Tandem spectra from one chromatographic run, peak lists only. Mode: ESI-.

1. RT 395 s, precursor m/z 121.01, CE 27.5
77.04   1
93.12   1
120.87   100

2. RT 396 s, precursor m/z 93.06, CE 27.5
91.92   1
92.96   100

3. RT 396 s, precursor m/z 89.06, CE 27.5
88.07   8
88.92   100

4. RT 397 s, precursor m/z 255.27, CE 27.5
112.91   2
153.10   2
183.01   4
199.00   3
210.07   3
210.91   4
212.61   4
223.05   3
235.82   5
236.91   100
238.25   3
240.19   5
241.22   3
245.25   2
246.00   13
246.91   13
252.81   3
255.19   22

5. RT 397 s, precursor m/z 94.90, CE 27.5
94.10   6
94.98   100

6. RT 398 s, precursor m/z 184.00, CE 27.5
68.82   18
85.13   9
88.81   41
92.04   7
101.03   16
109.04   6
110.79   5
113.10   7
124.87   5
137.16   6
139.06   100
141.15   14
150.20   6
153.11   15
154.41   6
155.06   12
164.97   29
166.04   5

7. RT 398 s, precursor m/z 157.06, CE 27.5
85.14   1
101.04   4
112.29   2
112.92   4
126.11   1
127.95   6
138.14   1
139.09   7
140.23   2
157.05   100

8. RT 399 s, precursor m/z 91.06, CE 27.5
58.97   6
70.95   7
88.89   4
90.99   100

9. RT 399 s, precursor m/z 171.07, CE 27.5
82.96   2
87.00   2
97.08   2
98.74   2
106.17   2
108.97   2
111.78   4
124.99   9
126.46   10
127.14   19
128.79   2
138.79   2
140.11   2
143.36   4
152.00   9
153.03   15
154.05   6
171.17   100

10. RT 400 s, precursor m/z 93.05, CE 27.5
92.93   100

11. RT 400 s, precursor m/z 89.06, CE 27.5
88.03   7
88.94   100

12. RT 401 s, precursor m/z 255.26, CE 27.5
170.81   2
210.91   9
227.24   2
235.87   10
236.92   100
237.88   7
245.20   3
246.22   7
247.00   7
255.19   26

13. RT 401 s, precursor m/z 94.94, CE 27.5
65.05   1
76.94   1
94.79   100

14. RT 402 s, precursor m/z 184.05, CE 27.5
68.88   8
88.94   79
101.03   44
109.06   6
110.18   5
124.78   14
127.07   6
137.26   4
138.99   100
140.00   41
140.90   26
143.14   9
154.03   9
155.29   26
165.01   43
166.21   6
167.19   41
184.15   12

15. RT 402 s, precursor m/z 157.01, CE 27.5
86.11   1
98.98   1
112.95   6
116.84   1
123.91   1
124.92   2
127.01   1
129.86   1
138.10   4
139.06   4
140.03   1
148.00   1
157.02   100

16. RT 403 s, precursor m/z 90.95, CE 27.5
59.04   8
70.88   9
88.90   5
91.03   100

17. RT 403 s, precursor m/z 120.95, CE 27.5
76.88   4
93.00   1
120.94   100

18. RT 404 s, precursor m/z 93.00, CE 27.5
92.99   100

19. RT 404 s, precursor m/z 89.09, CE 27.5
88.03   7
89.03   100

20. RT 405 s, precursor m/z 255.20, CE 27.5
193.13   2
211.09   5
236.07   8
236.81   100
237.90   5
239.86   2
246.33   10
247.04   14
255.17   13

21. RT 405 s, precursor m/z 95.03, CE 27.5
94.09   8
94.90   100

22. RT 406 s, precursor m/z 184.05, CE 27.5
64.09   6
69.12   6
86.26   5
89.00   75
91.92   11
96.81   9
99.09   5
101.13   6
110.98   14
113.02   6
124.05   5
138.95   100
140.02   21
141.10   15
153.22   14
155.55   20
165.02   63
166.14   6

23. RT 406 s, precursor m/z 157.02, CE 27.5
71.01   1
75.07   1
100.98   1
111.02   2
113.04   9
116.09   1
120.05   1
124.91   1
138.83   6
157.01   100

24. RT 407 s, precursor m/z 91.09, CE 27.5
58.93   5
70.92   11
88.88   4
91.03   100

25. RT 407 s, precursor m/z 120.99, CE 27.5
77.04   2
120.94   100

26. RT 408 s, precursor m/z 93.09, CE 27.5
92.08   4
92.99   100

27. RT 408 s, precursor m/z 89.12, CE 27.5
70.93   1
88.90   100

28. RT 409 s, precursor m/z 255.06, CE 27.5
164.59   5
195.24   2
198.94   3
209.42   3
210.15   4
210.89   13
218.14   2
223.02   3
236.14   39
237.01   100
237.95   10
245.91   15
246.59   6
255.12   16

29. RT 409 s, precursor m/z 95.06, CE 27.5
94.44   26
95.05   100

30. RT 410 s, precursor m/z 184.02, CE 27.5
56.82   16
58.82   6
69.11   11
88.92   60
93.04   8
96.69   7
100.79   15
110.91   12
112.52   23
120.93   8
123.08   9
139.07   100
139.95   16
140.88   26
165.12   81
166.15   41
167.26   15
175.18   27

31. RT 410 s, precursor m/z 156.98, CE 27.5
100.97   1
101.91   1
112.07   1
113.09   8
114.02   1
126.62   1
136.13   1
138.10   2
139.12   3
157.04   100

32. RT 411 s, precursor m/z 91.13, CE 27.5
59.00   4
70.97   7
88.99   7
90.91   100

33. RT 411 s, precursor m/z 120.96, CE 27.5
76.93   3
92.98   2
120.95   100

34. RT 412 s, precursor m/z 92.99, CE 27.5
92.96   100

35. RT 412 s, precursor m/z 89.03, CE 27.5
88.04   11
88.99   100

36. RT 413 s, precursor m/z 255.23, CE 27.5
192.74   6
196.73   2
211.04   5
224.39   2
226.96   4
236.01   13
236.91   100
237.98   3
238.88   3
242.96   2
245.99   24
247.01   7
255.01   23

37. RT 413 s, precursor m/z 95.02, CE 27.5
94.20   15
94.98   100

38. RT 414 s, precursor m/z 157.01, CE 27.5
94.85   3
100.88   5
111.22   3
113.05   10
138.11   1
139.18   10
157.04   100

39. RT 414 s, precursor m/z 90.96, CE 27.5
58.96   4
70.97   9
88.90   6
90.87   100

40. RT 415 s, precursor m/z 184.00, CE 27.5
68.82   10
71.00   6
84.97   10
88.92   47
101.02   23
102.12   5
108.87   7
123.09   12
139.05   79
141.13   36
152.98   6
155.23   34
163.14   8
164.94   100
165.96   56
174.04   5
176.03   9
184.03   6

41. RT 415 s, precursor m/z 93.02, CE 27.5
92.91   100

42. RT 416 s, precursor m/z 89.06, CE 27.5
88.16   10
88.93   100

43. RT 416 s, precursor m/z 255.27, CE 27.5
181.93   2
192.36   4
193.77   3
199.00   2
210.14   6
211.05   4
224.16   3
232.44   8
236.13   16
236.89   100
238.06   9
245.73   12
254.98   35

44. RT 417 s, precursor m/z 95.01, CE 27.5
94.11   12
94.93   100

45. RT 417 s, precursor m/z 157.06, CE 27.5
68.92   1
81.10   1
86.62   2
97.10   1
98.93   1
100.87   1
112.00   1
112.88   5
114.17   1
124.93   1
127.04   1
128.01   3
128.85   1
137.87   3
139.06   7
148.86   1
157.04   100

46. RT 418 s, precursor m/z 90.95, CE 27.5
59.02   5
70.97   8
88.98   3
90.93   100

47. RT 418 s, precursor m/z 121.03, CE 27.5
76.87   2
120.96   100

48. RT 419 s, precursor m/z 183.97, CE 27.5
68.79   6
89.03   52
92.09   5
101.00   19
111.00   8
112.10   3
113.08   4
121.29   4
124.95   9
127.02   6
138.99   100
140.05   19
140.96   8
154.11   3
155.21   10
165.03   63
165.90   11
167.81   4

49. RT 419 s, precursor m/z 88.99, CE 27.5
88.04   5
88.97   100

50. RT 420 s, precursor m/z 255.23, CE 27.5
99.09   3
123.07   3
150.38   2
151.99   6
198.77   3
209.13   3
210.96   19
212.19   3
217.98   2
219.35   2
225.92   3
232.85   3
233.66   12
236.12   37
236.97   100
245.67   7
246.72   3
255.08   20

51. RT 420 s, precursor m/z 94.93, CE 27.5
67.89   1
94.84   100

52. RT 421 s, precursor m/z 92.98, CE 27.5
93.01   100

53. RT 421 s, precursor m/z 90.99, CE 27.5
58.98   7
70.96   11
88.95   3
90.98   100

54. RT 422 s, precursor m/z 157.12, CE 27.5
95.08   1
112.87   4
116.89   1
129.99   2
139.06   8
153.94   1
156.96   100

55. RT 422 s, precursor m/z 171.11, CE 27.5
75.02   1
83.03   1
90.88   1
98.81   1
99.99   1
109.21   2
125.00   9
126.49   6
127.11   34
128.03   1
129.01   1
140.01   1
143.09   2
150.02   1
151.88   9
153.05   14
169.58   2
171.10   100

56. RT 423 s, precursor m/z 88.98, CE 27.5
59.01   1
71.05   1
88.94   100

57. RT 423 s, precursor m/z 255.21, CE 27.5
211.05   12
225.09   4
228.25   3
232.82   6
236.92   100
237.87   12
246.27   19
246.95   9
254.95   16

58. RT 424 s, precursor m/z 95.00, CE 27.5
94.01   6
94.92   100

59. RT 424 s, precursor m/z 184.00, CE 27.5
56.82   29
59.08   16
68.98   17
87.97   14
89.01   95
109.12   11
114.04   13
120.98   9
139.03   100
140.21   27
147.10   9
153.00   13
155.13   22
164.87   95
165.88   27
167.18   10
169.00   10
174.86   27

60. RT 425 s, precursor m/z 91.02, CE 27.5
58.93   6
71.00   10
88.97   4
90.94   100

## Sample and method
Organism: Rattus norvegicus
MS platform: Thermo Q Exactive Orbitrap
Preparation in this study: Brain hemisphere flash frozen in liquid nitrogen; reversed phase ACE Excel 2 C18-PFP column (100 x 2.1 mm, 2 um); Thermo Q Exactive Orbitrap, positive and negative modes.
Method: negative mode, reversed phase C18-PFP
Material: brain tissue
Sample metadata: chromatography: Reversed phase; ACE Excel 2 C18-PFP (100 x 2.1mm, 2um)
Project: Cocaine administration and withdrawal
